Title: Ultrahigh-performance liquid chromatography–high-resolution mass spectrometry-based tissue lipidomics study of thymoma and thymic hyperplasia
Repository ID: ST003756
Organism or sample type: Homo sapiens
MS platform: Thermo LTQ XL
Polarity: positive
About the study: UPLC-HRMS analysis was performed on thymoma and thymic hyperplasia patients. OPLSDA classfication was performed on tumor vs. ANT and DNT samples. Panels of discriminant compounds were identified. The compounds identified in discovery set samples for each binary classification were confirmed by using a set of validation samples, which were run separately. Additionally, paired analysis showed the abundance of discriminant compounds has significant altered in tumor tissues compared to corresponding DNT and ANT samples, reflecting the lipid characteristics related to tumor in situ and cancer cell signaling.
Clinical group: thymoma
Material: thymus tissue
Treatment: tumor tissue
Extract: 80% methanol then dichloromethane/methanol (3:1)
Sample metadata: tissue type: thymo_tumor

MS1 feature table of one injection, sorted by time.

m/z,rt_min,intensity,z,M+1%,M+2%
760.311,8.90,3.1e4,2,88,-
760.864,8.90,3.0e4,2,49,-
760.281,8.90,2.5e4,1,67,-
190.274,8.90,2.4e4,-,-,-
760.849,8.90,2.3e4,2,74,-
760.294,8.90,2.0e4,2,130,-
876.550,8.90,1.8e4,-,-,-
761.241,8.90,1.7e4,-,-,-
760.995,8.90,1.6e4,3,87,-
760.240,8.90,1.5e4,-,-,-
761.541,8.92,8.2e4,1,39,-
735.542,8.92,5.8e4,-,-,-
196.800,8.92,5.5e4,-,-,-
761.460,8.92,2.9e4,-,-,-
168.909,8.92,2.5e4,-,-,-
761.207,8.92,1.3e4,-,-,-
762.075,8.92,1.3e4,-,-,-
273.493,8.93,3.8e4,-,-,-
198.685,8.93,3.6e4,-,-,-
794.729,8.93,2.4e4,-,-,-
731.543,8.93,2.3e4,-,-,-
760.838,8.93,2.2e4,-,-,-
618.191,8.93,2.1e4,-,-,-
760.209,8.93,2.0e4,1,57,-
760.932,8.93,1.9e4,2,107,-
760.969,8.93,1.7e4,-,-,-
761.393,8.93,1.5e4,-,-,-
759.582,8.93,1.4e4,-,-,-
196.797,8.95,5.5e4,-,-,-
760.815,8.95,3.0e4,1,44,-
429.301,8.95,2.7e4,-,-,-
763.026,8.95,2.1e4,-,-,-
795.559,8.95,2.0e4,-,-,-
762.652,8.95,1.9e4,-,-,-
762.639,8.95,1.9e4,-,-,-
761.160,8.95,1.4e4,-,-,-
760.510,8.96,1.0e5,-,-,-
760.471,8.96,7.0e4,1,44,-
760.711,8.96,5.9e4,1,46,18
760.453,8.96,5.1e4,-,-,-
762.567,8.96,3.8e4,-,-,-
760.754,8.96,3.7e4,1,50,-
761.681,8.96,2.7e4,-,-,-
818.564,8.96,2.4e4,1,81,-
760.318,8.96,1.9e4,2,138,-
965.919,8.96,1.9e4,-,-,-
761.013,8.96,1.8e4,-,-,-
761.268,8.96,1.2e4,-,-,-
760.662,8.98,9.0e4,-,-,-
730.538,8.98,3.3e4,-,-,-
820.616,8.98,3.0e4,-,-,-
811.479,8.98,2.4e4,-,-,-
761.196,8.98,2.0e4,-,-,-
760.532,8.99,1.1e5,-,-,-
810.541,8.99,9.7e4,-,-,-
810.522,8.99,9.4e4,-,-,-
810.685,8.99,6.6e4,1,57,-
760.693,8.99,6.2e4,-,-,-
810.715,8.99,5.6e4,1,57,-
810.483,8.99,5.0e4,1,61,-
174.467,8.99,3.1e4,-,-,-
761.444,8.99,2.3e4,-,-,-
760.980,8.99,1.5e4,-,-,-
198.692,8.99,1.5e4,-,-,-
564.532,8.99,1.4e4,-,-,-
811.031,8.99,1.3e4,-,-,-
762.922,8.99,1.2e4,-,-,-
761.131,8.99,1.2e4,-,-,-
760.540,9.01,1.2e5,-,-,-
760.656,9.01,9.9e4,-,-,-
810.706,9.01,6.5e4,1,50,-
196.795,9.01,5.4e4,-,-,-
760.742,9.01,3.5e4,1,61,-
810.772,9.01,3.3e4,1,48,-
196.251,9.01,3.2e4,-,-,-
762.629,9.01,3.0e4,-,-,-
760.358,9.01,1.8e4,2,94,-
792.577,9.01,1.5e4,-,-,-
196.878,9.01,1.5e4,-,-,-
196.718,9.01,1.3e4,-,-,-
812.655,9.01,1.3e4,-,-,-
762.657,9.01,1.2e4,-,-,-
810.493,9.02,5.7e4,1,53,-
174.578,9.02,3.2e4,-,-,-
760.348,9.02,2.2e4,-,-,-
811.768,9.02,2.0e4,-,-,-
241.483,9.02,1.2e4,-,-,-
810.675,9.04,1.0e5,1,56,17
814.607,9.04,7.1e4,1,20,-
811.514,9.04,3.9e4,-,-,-
811.701,9.04,3.3e4,-,-,-
810.806,9.04,2.4e4,1,62,-
760.920,9.04,2.2e4,-,-,-
810.315,9.04,2.0e4,2,151,-
760.326,9.04,1.9e4,-,-,-
760.231,9.04,1.8e4,-,-,-
196.370,9.04,1.6e4,-,-,-
811.415,9.04,1.5e4,3,138,-
196.382,9.04,1.5e4,-,-,-
811.801,9.04,1.4e4,-,-,-
